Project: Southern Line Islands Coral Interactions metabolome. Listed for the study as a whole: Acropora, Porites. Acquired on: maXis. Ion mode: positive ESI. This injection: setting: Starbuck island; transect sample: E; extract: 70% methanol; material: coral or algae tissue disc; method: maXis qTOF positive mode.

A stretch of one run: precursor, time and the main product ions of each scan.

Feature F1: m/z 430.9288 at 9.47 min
strong (>30%): 158.963 226.949
medium (5-30%): 164.916 179.068 219.141 315.160 319.190 345.306 359.243 367.167 415.274 429.243 429.290 429.337

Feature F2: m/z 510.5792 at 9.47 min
strong (>30%): 106.953 123.120 167.106 175.072 195.102 251.124 259.159 263.176 274.308 282.320 307.166 311.187 507.326 508.326

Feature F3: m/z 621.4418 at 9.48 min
strong (>30%): 132.988 149.102 216.131 226.951 293.143 351.174 373.163 553.461 556.828 605.303 617.379 618.448 619.414 619.513

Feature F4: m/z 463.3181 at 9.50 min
strong (>30%): 109.028 109.100 123.081 123.118 137.094 138.104 139.108 151.038 165.133 221.164 331.261 461.288 461.353 461.406

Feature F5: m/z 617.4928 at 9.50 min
strong (>30%): 123.038 124.125 233.174 243.933 273.222 313.188 352.956 550.445 574.360 615.413 615.453 615.493 615.503 615.523

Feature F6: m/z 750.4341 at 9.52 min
strong (>30%): 709.381 710.381 711.376
medium (5-30%): 117.094 186.079 226.949 247.161 291.198 393.266 564.359 712.385 714.390 746.848 747.523

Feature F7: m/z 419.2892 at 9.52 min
strong (>30%): 111.047 148.932 213.102 217.040 237.105 249.180 261.066 305.149 309.168 331.178 373.256 417.255 417.290 417.363

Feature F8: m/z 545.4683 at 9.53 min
strong (>30%): 107.089 163.076 193.086 210.177 249.152 304.997 336.217 379.259 441.412 445.343 459.393 475.117 501.325 543.435

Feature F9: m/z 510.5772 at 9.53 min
strong (>30%): 116.041 117.096 123.083 172.111 200.110 232.779 239.160 252.047 259.245 273.253 403.300 449.448 507.326 508.332

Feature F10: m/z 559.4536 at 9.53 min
strong (>30%): 125.018 139.077 173.123 177.103 195.063 216.921 226.953 265.143 470.771 524.319 543.433 557.367 557.443 557.479

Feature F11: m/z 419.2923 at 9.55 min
strong (>30%): 124.927 137.096 191.067 223.101 315.815 349.201 353.173 359.202 361.167 363.098 373.289 417.300 417.338 417.367

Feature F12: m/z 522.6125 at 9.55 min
strong (>30%): 109.102 137.056 139.116 194.091 251.139 278.082 278.146 290.149 466.299 486.407 501.820 501.976 519.354 520.359

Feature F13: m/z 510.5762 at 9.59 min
strong (>30%): 109.101 121.108 158.969 207.102 237.964 247.176 258.274 371.167 453.257 455.366 492.545 492.858 508.337 508.566

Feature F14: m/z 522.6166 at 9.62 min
strong (>30%): 115.078 137.134 140.116 185.892 194.097 235.128 239.117 240.075 271.156 281.154 373.204 375.328 397.223 519.372

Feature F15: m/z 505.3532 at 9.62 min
strong (>30%): 223.097 415.386 447.277 503.300 503.330 503.419
medium (5-30%): 107.962 109.103 137.133 150.139 192.072 244.194 389.200 389.259

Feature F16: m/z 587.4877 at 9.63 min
strong (>30%): 527.448 528.435 585.442 585.480
medium (5-30%): 113.061 161.142 238.029 259.130 293.140 330.194 374.310 473.401 526.435 585.401

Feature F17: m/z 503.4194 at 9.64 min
strong (>30%): 147.041 158.957 205.079 265.111 300.892 363.288 485.392 486.394 501.313 501.401 501.482
medium (5-30%): 277.103 301.187 303.162

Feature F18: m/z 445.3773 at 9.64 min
strong (>30%): 97.064 123.047 232.158 233.117 271.111 291.157 320.188 375.220 389.196 399.247 411.831 427.289 443.232 443.304

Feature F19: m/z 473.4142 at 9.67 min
strong (>30%): 116.054 162.071 173.131 259.175 263.128 269.141 289.150 293.171 373.152 387.317 388.320 413.305 415.330 471.372

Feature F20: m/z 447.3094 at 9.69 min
strong (>30%): 109.096 158.964 222.144 249.142 353.232 444.301 445.273 445.316 445.354
medium (5-30%): 101.061 137.100 263.124 311.127 315.075

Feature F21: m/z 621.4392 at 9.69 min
strong (>30%): 179.065 216.922 221.164 226.949 249.109 263.092 267.119 268.123 529.787 564.660 619.366 619.482 619.548 619.765

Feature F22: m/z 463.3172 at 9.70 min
strong (>30%): 149.097 193.080 205.132 214.974 257.073 263.152 278.142 291.153 329.202 349.271 352.137 377.926 461.274 461.343

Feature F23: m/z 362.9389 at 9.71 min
strong (>30%): 158.962 361.166 361.271
medium (5-30%): 66.960 137.063 169.082 191.069 226.951 251.125 295.161 305.138 305.171 360.251 361.226

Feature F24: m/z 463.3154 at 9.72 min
strong (>30%): 108.055 165.164 186.079 231.103 265.135 279.242 293.174 313.188 373.190 406.222 427.251 461.273 461.350 461.429

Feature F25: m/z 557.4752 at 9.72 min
strong (>30%): 158.962 216.921 226.951 254.283 277.200 305.138 313.182 371.243 380.244 474.444 515.492 554.869 554.974 555.382

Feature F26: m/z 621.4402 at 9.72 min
strong (>30%): 156.096 191.174 195.052 216.922 221.152 226.943 231.148 236.180 277.097 349.230 510.551 619.395 619.431 619.501

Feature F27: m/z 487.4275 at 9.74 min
strong (>30%): 175.116 216.924 226.953 263.125 275.037 275.155 361.196 363.268 377.254 383.223 429.346 484.564 485.291 485.373

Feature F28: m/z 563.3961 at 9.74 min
strong (>30%): 158.963 226.953 520.578 561.348 561.374
medium (5-30%): 179.143 233.153 237.111 259.903 291.151 446.394 449.334 525.847 560.396

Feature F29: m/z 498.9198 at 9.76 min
strong (>30%): 158.963 226.953
medium (5-30%): 127.117 162.949 213.050 243.094 291.150 293.137 403.260 409.193 443.356 496.835 497.273 497.328

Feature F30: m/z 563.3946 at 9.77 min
strong (>30%): 158.965 226.950 520.582 561.303 561.362 561.528
medium (5-30%): 109.101 137.055 291.089 321.285 363.267 487.338 521.577 561.433

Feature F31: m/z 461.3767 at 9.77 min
strong (>30%): 158.963 205.122 207.070 225.074 237.066 245.116 291.128 347.181 402.230 447.240 458.451 459.353 459.388 459.425

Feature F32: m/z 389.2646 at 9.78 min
strong (>30%): 97.064 132.995 145.105 163.079 167.039 184.987 207.025 223.098 229.268 288.153 341.188 352.415 387.208 387.239

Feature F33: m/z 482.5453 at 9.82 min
strong (>30%): 480.514
medium (5-30%): 109.111 145.100 199.089 207.101 254.285 282.315 308.109 317.164 423.268 464.507 480.273 480.377 480.453

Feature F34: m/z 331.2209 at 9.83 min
strong (>30%): 109.103 184.110 186.122 193.100 201.139 233.077 245.112 266.103 271.139 274.150 277.157 287.149 316.285 329.193

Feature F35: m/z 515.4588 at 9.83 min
strong (>30%): 240.908 377.269 457.357 512.398 512.560 513.426
medium (5-30%): 158.972 277.154 335.254 363.177 415.355 440.237 460.413 513.772

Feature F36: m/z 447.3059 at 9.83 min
strong (>30%): 123.045 185.021 213.064 215.100 234.093 235.123 263.086 279.132 391.195 435.809 445.237 445.274 445.319 445.370

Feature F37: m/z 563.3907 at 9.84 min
strong (>30%): 158.962 226.949 282.315 333.278 520.588 560.440 561.331 561.385 561.453
medium (5-30%): 89.043 121.062 159.969 183.147 501.382

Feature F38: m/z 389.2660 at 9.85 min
strong (>30%): 67.951 108.089 134.034 149.026 161.054 200.014 203.103 252.123 273.129 309.070 332.178 370.159 370.217 387.238

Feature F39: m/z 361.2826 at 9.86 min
strong (>30%): 90.976 105.062 123.041 136.081 158.961 193.080 201.167 223.089 245.069 292.115 300.261 303.154 359.197 359.268

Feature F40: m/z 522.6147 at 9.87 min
strong (>30%): 95.084 97.103 123.078 123.113 149.136 224.098 251.119 261.143 301.186 321.274 433.656 435.214 519.324 519.813

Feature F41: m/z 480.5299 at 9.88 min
strong (>30%): 181.166 228.235 230.931 254.284 256.258 317.182 371.149 403.437 417.285 435.238 455.822 477.324 478.242 478.292

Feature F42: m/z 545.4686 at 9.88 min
strong (>30%): 207.142 333.276 543.433 543.471
medium (5-30%): 179.071 216.958 275.025 289.208 347.296 447.371 457.443 483.454 504.334 543.365

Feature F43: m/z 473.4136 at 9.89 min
strong (>30%): 116.055 172.117 189.086 220.142 235.054 389.216 417.294 438.278 457.323 470.297 471.380 471.408
medium (5-30%): 135.001 283.148

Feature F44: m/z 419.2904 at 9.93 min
strong (>30%): 362.268 417.238 417.292
medium (5-30%): 119.090 123.105 158.962 171.071 173.204 175.088 195.098 222.905 309.165 321.191 375.227

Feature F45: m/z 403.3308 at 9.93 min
strong (>30%): 121.095 135.002 151.151 165.092 207.087 231.115 263.131 273.113 293.160 315.150 347.183 365.913 401.193 401.291

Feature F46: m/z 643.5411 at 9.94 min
strong (>30%): 122.098 193.786 226.948 261.152 273.139 283.257 293.174 419.312 445.276 555.378 640.417 641.375 641.414 641.509

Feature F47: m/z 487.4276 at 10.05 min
strong (>30%): 179.063 226.953 235.096 235.124 249.177 335.178 348.231 372.392 375.266 396.716 401.842 417.366 429.288 485.392

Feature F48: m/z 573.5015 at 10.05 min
strong (>30%): 571.473
medium (5-30%): 153.052 158.964 163.076 308.158 357.273 443.062 486.736 511.414 513.353 539.994 540.341 547.378 571.390

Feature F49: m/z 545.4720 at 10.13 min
strong (>30%): 123.119 165.100 193.082 260.179 457.432 483.452 489.379 502.500 525.349 527.427 542.296 543.289 543.380 543.439

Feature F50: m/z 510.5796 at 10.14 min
strong (>30%): 123.078 130.162 226.946 254.282 255.290 375.220 444.759 492.535 507.322 508.283 508.329 508.545
medium (5-30%): 81.094 139.044

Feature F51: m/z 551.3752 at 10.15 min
strong (>30%): 122.104 130.059 158.964 201.161 221.105 226.947 254.284 305.056 365.118 515.307 533.460 549.289 549.350 549.408

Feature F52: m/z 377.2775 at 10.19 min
strong (>30%): 107.968 231.058 243.042 280.205 305.154 375.245
medium (5-30%): 53.061 123.042 139.143 181.083 226.953 275.173 313.175 332.190

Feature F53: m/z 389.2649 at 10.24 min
strong (>30%): 151.146 165.090 200.087 221.111 221.857 249.142 253.146 259.127 263.184 317.210 331.193 387.184 387.235 387.299

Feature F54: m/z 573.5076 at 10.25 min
strong (>30%): 101.062 215.164 219.135 279.141 295.120 307.111 335.183 419.218 459.412 503.384 539.448 570.487 571.389 571.477

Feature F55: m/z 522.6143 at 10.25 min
strong (>30%): 130.162 163.148 164.117 194.213 237.191 283.100 295.157 327.022 459.388 480.517 517.311 519.317 519.831 520.327

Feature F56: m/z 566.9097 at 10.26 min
strong (>30%): 226.950
medium (5-30%): 61.993 109.101 158.964 253.072 282.318 510.555 520.576 521.579 534.858 563.344 563.379 564.378 565.376

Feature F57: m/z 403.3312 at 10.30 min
strong (>30%): 108.082 114.094 155.118 186.100 193.127 246.076 255.156 265.097 276.124 287.153 311.286 346.231 347.249 401.286

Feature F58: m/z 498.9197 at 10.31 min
strong (>30%): 158.964 226.952
medium (5-30%): 150.991 187.071 226.980 264.812 295.022 297.171 351.701 422.379 433.246 496.330 497.263 497.337

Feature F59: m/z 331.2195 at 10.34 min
strong (>30%): 109.101 121.088 123.114 140.007 175.071 192.105 262.131 271.123 273.168 275.116 275.162 306.061 317.209 329.166

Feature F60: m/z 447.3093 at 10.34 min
strong (>30%): 93.071 109.103 151.079 181.087 188.985 219.142 289.153 316.196 359.298 387.164 389.242 445.253 445.330 445.361

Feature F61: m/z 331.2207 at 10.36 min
strong (>30%): 97.062 119.038 123.120 136.074 137.097 141.147 194.002 195.093 218.090 233.155 240.278 273.165 301.143 302.031

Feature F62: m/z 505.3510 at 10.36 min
strong (>30%): 221.107 249.141 256.264 291.229 371.162 502.366 502.441 503.281 503.402
medium (5-30%): 233.034 389.230 445.256 445.337 485.388

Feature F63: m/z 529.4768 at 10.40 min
strong (>30%): 109.099 135.124 153.090 226.952 331.210 463.330 469.222 495.225 505.970 526.370 527.301 527.342 527.370 527.442

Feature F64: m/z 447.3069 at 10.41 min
strong (>30%): 109.104 199.980 221.117 235.093 245.044 292.216 359.264 387.280 399.239 403.295 431.342 445.281 445.326 445.364

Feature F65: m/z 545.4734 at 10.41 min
strong (>30%): 542.121 543.121 543.387 543.436 543.479
medium (5-30%): 123.041 193.079 223.024 251.122 274.084 305.198 417.370 457.445 485.361

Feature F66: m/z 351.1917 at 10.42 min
strong (>30%): 203.100 238.818 280.180 289.166 291.163 293.140 294.139 349.184 349.212
medium (5-30%): 107.087 119.006 137.093 167.111 321.181

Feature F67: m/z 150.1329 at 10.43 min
strong (>30%): 107.072 117.057 133.075 134.094 135.104
medium (5-30%): 93.064 103.054 119.060 120.080 122.087 136.103 137.081 150.134

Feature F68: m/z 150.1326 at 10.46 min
strong (>30%): 95.067 120.081 121.064 121.078 133.076 135.104
medium (5-30%): 114.062 123.085 134.082 134.099

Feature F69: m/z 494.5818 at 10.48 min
strong (>30%): 122.100 127.112 138.144 158.963 193.080 223.098 231.070 265.150 281.138 334.242 349.212 449.110 492.275 492.336

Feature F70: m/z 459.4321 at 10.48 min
strong (>30%): 188.063 213.838 226.944 235.133 275.123 393.209 399.277 403.272 434.266 446.192 457.283 457.293 457.325 457.389

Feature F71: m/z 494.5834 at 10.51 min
strong (>30%): 158.966 226.951 251.124 295.205 363.291 492.099
medium (5-30%): 163.152 172.114 225.193 252.243 323.136 347.284 362.275 473.288

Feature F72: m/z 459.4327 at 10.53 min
strong (>30%): 49.022 179.066 188.900 207.090 217.166 237.155 249.837 251.126 371.244 393.228 401.309 403.168 445.302 457.299

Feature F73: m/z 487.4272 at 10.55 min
strong (>30%): 235.125 247.755 278.175 285.126 315.234 321.145 347.703 349.263 359.145 400.350 429.283 484.305 484.791 485.394

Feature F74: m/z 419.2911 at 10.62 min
strong (>30%): 155.178 215.027 223.018 294.184 301.192 303.127 333.268 371.245 401.193 401.268 414.805 417.259 417.296 417.368

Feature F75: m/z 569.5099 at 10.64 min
strong (>30%): 226.950 501.468
medium (5-30%): 127.108 158.968 227.954 254.285 277.174 282.314 298.034 469.378 502.466 520.602 567.343 567.488

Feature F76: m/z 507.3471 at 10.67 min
strong (>30%): 256.260 505.333
medium (5-30%): 123.041 125.107 238.250 254.283 306.975 309.137 445.394 504.351 504.516 505.258 505.397 505.435

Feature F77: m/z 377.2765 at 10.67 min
strong (>30%): 107.966 247.136 249.118 251.126 263.125 289.164 319.196 375.238 375.289
medium (5-30%): 91.980 165.088 275.170 291.120 321.129

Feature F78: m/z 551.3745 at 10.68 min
strong (>30%): 226.247 282.317 434.295 549.362
medium (5-30%): 148.091 253.231 423.222 459.423 548.312 548.343 548.409 548.575 549.431 549.574

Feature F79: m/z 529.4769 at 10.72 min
strong (>30%): 158.969 191.070 219.147 226.954 240.245 259.010 267.121 363.284 415.397 416.220 517.710 527.327 527.409 527.448

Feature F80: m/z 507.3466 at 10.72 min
strong (>30%): 505.333
medium (5-30%): 97.100 133.075 158.967 205.127 237.139 257.269 277.154 419.292 420.230 441.224 504.374 504.525 505.510

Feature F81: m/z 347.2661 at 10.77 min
strong (>30%): 123.079 125.101 151.121 165.103 179.066 192.108 213.003 219.091 229.171 277.197 299.193 331.192 345.189 347.263

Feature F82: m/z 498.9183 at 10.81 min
strong (>30%): 226.949
medium (5-30%): 123.082 137.107 158.963 163.073 196.064 227.954 268.129 362.919 371.914 495.827 496.330 496.828 497.263

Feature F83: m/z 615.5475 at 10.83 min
strong (>30%): 123.090 197.075 230.940 281.171 579.864 612.409 612.497 612.538 612.593 612.920 613.346 613.407 613.448 613.541

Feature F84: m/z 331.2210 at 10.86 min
strong (>30%): 91.058 121.095 177.101 183.102 195.091 197.117 215.130 233.111 261.034 263.077 277.168 309.106 315.211 329.192

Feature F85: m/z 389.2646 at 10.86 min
strong (>30%): 109.101 132.908 136.114 139.107 148.952 235.100 239.857 255.057 331.226 332.272 333.201 376.409 387.214 387.234

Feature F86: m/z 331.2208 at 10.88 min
strong (>30%): 109.101 132.081 141.088 175.032 200.147 213.105 213.245 226.120 273.167 301.169 314.179 316.218 329.195 329.225

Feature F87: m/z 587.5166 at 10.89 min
strong (>30%): 158.963 171.100 320.223 336.159 344.235 472.336 487.426 517.320 524.821 582.018 583.903 585.380 585.473 585.516

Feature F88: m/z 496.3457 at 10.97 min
strong (>30%): 226.952 494.562
medium (5-30%): 125.058 137.128 158.963 177.164 214.080 245.063 395.168 457.135 477.994 494.235 494.304 494.522

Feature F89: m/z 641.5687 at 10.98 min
strong (>30%): 226.949 545.405 638.555 639.398 639.532 639.570 641.559
medium (5-30%): 279.162 281.148 404.216 420.764 595.541 611.889 638.423

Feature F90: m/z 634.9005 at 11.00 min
strong (>30%): 158.966 226.951
medium (5-30%): 123.039 145.921 193.086 227.957 294.936 362.928 401.272 421.148 473.357 569.344 632.563 633.384

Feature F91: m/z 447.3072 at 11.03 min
strong (>30%): 123.039 175.031 188.982 311.142 329.185 333.824 353.225 359.260 385.170 399.225 433.333 445.280 445.323 445.360
